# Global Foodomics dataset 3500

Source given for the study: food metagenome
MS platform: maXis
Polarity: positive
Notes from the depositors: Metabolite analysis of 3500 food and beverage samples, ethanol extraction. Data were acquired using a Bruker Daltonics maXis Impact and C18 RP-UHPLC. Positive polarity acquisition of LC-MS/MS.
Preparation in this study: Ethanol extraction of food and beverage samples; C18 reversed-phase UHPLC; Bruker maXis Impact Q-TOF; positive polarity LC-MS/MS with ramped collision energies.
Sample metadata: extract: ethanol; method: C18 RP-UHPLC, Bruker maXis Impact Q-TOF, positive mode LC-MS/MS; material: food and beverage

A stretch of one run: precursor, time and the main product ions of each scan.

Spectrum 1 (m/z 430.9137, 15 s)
185.0427 279
203.0526 716
204.0567 27
365.1044 999
366.1083 123

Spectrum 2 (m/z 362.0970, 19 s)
85.0287 49
127.0397 95
145.0496 70
158.9966 46
170.9941 28
185.0418 256
191.0357 31
200.0445 28
201.0090 28
203.0526 999
219.0173 22
261.0253 55
279.0413 34

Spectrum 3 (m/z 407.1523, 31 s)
140.0691 132
317.1010 23
407.1517 999

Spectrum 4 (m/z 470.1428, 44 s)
138.0652 71
181.0719 999
182.0741 80
209.0517 32
219.0196 112
237.0289 160
255.0387 121
273.0501 129
374.0907 22
399.0831 197
400.0894 42
403.1036 37
405.1007 47
417.0945 310
418.0969 60

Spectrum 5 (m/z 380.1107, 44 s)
110.0709 22
138.0660 206
163.0596 42
181.0716 999
182.0752 87
203.0532 592
204.0572 22
219.0192 231
221.0624 49
237.0291 318
255.0392 275
256.0418 27
273.0514 225
374.0870 26

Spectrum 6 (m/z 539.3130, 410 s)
86.0967 50
104.1073 475
105.1110 25
146.9812 170
184.0726 71
240.1001 32
319.1929 42
337.2054 56
337.2737 185
338.2758 27
439.2230 27
455.1866 30
473.1968 99
483.2481 999
484.2512 149
502.2607 28
502.3293 138
503.3321 38
509.7758 55
510.2783 26
539.3126 83

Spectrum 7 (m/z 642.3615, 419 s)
122.0573 95
140.0695 65
152.0703 137
170.0800 88
188.0911 594
189.0950 68
206.1035 133
220.0380 84
276.0649 50
294.0766 112
339.2894 999
340.2938 206
540.3034 86
558.3160 360
559.3220 141
588.3349 90
606.3436 84
622.0370 49
624.3503 49

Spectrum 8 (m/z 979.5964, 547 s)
306.2805 34
575.4957 26
683.3617 35
684.3620 14
699.3601 25
700.3622 14
977.5758 41
979.5944 999

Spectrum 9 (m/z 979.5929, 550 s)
306.2792 26
683.3592 46
977.5787 999
979.5906 430

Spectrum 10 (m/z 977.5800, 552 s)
306.2735 33
683.3436 27
697.3396 19
810.5901 18
977.5809 999

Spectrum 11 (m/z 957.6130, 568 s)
113.0967 44
149.1335 34
243.2121 30
261.2236 91
263.2372 27
279.2312 261
280.2358 52
335.2588 74
337.2736 999
338.2766 230
339.2806 32
353.2684 451
354.2722 98
423.2765 39
497.3136 33
515.3222 32
615.4975 350
616.5012 186
617.5039 33
633.5122 64
741.5285 38
759.5416 30
760.5429 31
777.5507 97
778.5540 50
953.5784 115
954.5834 154
955.5891 135

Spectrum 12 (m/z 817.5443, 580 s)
184.0737 86
336.2622 7
337.2723 8
521.3062 71
522.3142 27
537.3020 69
538.3079 31
814.6454 11
815.6324 7
817.5436 999

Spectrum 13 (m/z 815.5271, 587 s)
146.9805 23
184.0733 353
185.0748 23
207.9976 23
337.2791 15
521.3084 74
522.3120 28
535.2886 77
536.2966 19
537.2985 13
631.5622 40
632.5690 20
812.6071 22
815.5264 999

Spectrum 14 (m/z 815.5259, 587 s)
146.9790 36
184.0731 752
185.0775 85
207.9983 26
521.3110 72
535.2851 129
629.5530 31
631.5671 51
632.5710 47
812.6057 41
813.6158 31
815.5274 999

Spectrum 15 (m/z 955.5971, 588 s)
184.0713 122
337.2715 121
355.2917 28
597.4893 68
617.5067 58
659.3702 35
699.3536 34
788.6177 35
810.5897 32
900.5955 96
901.6075 30
955.5944 999

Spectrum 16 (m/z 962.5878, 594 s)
681.3453 63
682.3496 16
683.3618 58
684.3618 15
799.5331 11
962.5889 999

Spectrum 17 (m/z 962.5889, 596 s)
681.3461 70
682.3511 26
683.3599 56
684.3638 11
799.5324 17
962.5894 999

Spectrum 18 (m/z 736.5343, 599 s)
482.3052 8
736.5334 999

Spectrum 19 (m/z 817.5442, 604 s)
91.0382 6
127.0390 5
184.0724 160
185.0729 9
263.2398 6
319.2239 15
337.2732 12
521.3076 83
522.3145 26
537.3046 81
538.3117 17
631.5646 15
632.5640 7
637.4876 19
761.4655 7
814.6377 8
815.6271 6
817.5428 999

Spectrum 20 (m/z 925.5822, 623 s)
206.0196 43
290.0366 81
308.0555 49
326.0610 375
599.5054 167
600.5046 64
621.4917 66
719.4704 48
922.0106 332
923.0100 185
925.5848 999

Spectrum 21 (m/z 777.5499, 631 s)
149.0441 85
184.0727 999
223.0634 154
263.2377 85
281.0519 139
285.0095 74
297.0806 110
299.0620 216
300.0627 69
303.2336 70
335.2552 195
336.2581 87
337.2742 394
338.2793 58
341.0167 142
355.0698 545
356.0726 238
357.0714 122
359.0268 130
371.0998 109
429.0840 127
430.0926 58
597.4871 79
599.5015 58
607.4325 124
608.4267 82
615.4987 68
775.5297 66

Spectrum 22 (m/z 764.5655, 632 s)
184.0717 71
262.2519 17
429.3341 13
430.3366 10
482.2988 8
584.5087 9
764.5652 999

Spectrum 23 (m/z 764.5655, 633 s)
184.0728 142
761.5115 21
764.5668 999

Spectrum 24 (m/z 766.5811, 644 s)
109.1038 11
184.0739 20
590.5496 18
608.5580 13
766.5803 999

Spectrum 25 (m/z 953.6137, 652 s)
673.3788 34
683.3621 44
953.6192 999

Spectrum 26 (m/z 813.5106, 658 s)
146.9806 66
184.0718 60
337.2769 121
533.2724 124
535.2882 189
536.2885 81
537.2981 115
557.2645 158
558.2817 86
641.5072 64
654.6088 61
751.5159 60
810.5962 73
811.6006 58
813.5112 999

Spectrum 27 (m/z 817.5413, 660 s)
184.0735 42
401.2895 60
535.2875 84
537.3054 110
539.3101 52
641.4973 63
814.4979 43
815.5495 67
817.5420 999

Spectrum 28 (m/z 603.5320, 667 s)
109.1011 54
263.2361 57
373.2812 314
374.2954 54
601.4929 999
603.5356 236

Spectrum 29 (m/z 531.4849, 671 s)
160.0747 16
531.4861 999

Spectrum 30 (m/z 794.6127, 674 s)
794.6125 999

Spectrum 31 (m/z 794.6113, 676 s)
794.6118 999

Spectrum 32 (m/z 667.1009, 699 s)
651.4412 88
652.1043 69
667.1046 999

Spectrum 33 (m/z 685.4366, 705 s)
226.9521 33
685.4377 999

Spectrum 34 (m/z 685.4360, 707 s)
685.4351 999

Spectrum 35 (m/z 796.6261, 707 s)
600.5685 24
685.4350 26
794.6157 24
796.6284 999

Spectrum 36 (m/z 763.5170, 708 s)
101.0714 999
102.0738 75
120.9662 92
164.0070 331
439.2244 54
599.5042 189
600.5051 55
621.4871 237
622.4885 48
719.4653 104
720.4647 75

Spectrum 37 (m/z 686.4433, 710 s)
226.9505 52
563.4639 70
671.1111 78
671.4481 49
686.4447 999

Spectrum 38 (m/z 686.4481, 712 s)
563.4651 72
615.5796 46
670.7801 55
671.7598 41
686.4504 999

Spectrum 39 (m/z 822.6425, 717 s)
90.9771 40
158.9646 69
226.9504 71
343.1701 48
615.4960 185
616.5022 105
655.4330 99
656.4347 36
657.4376 45
822.6428 999

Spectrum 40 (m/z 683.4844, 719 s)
615.4962 999
616.4990 433
617.5036 118

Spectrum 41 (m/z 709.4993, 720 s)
90.9769 27
641.5113 999
642.5150 494
643.5190 108
705.8029 22
706.1345 34
706.4713 26
707.4570 21

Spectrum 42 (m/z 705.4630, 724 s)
365.1538 105
367.1607 114
369.1659 53
641.5113 999
642.5142 208
690.1364 103
690.4655 44
690.7930 54
705.4615 620

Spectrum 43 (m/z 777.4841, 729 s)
158.9600 46
641.5112 999
642.5146 408
643.5162 109
710.2473 46

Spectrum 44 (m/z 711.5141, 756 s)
90.9776 56
643.5262 999
644.5298 504
645.5322 132
708.4445 48

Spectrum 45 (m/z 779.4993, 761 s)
158.9644 50
395.1992 29
643.5268 999
644.5311 352
645.5371 110

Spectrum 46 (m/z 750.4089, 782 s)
226.9490 41
709.3806 999
710.3844 538
711.3775 502
712.3842 150
713.3843 45

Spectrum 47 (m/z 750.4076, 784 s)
709.3811 999
710.3821 472
711.3793 528
712.3810 186

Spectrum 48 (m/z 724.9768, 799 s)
230.8900 20
582.0196 84
602.0256 61
637.9574 30
663.9508 31
681.9542 125
683.9510 47
701.9612 999
702.9636 129
703.9580 382
704.9617 43
711.9546 333
712.9560 59
713.9523 134
724.9745 63

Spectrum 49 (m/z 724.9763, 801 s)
582.0161 74
602.0175 47
637.9434 24
663.9390 24
681.9512 84
683.9530 45
701.9606 999
702.9642 140
703.9590 415
704.9639 63
711.9587 270
712.9594 50
713.9534 112
714.9534 22
724.9778 57

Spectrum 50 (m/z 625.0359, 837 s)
393.9703 24
475.9938 27
477.9898 40
540.0063 113
558.0169 40
622.0295 999
623.0323 167

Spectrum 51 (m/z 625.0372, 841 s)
393.9693 23
475.9930 23
477.9896 43
540.0062 108
558.0162 39
622.0287 999
623.0315 172
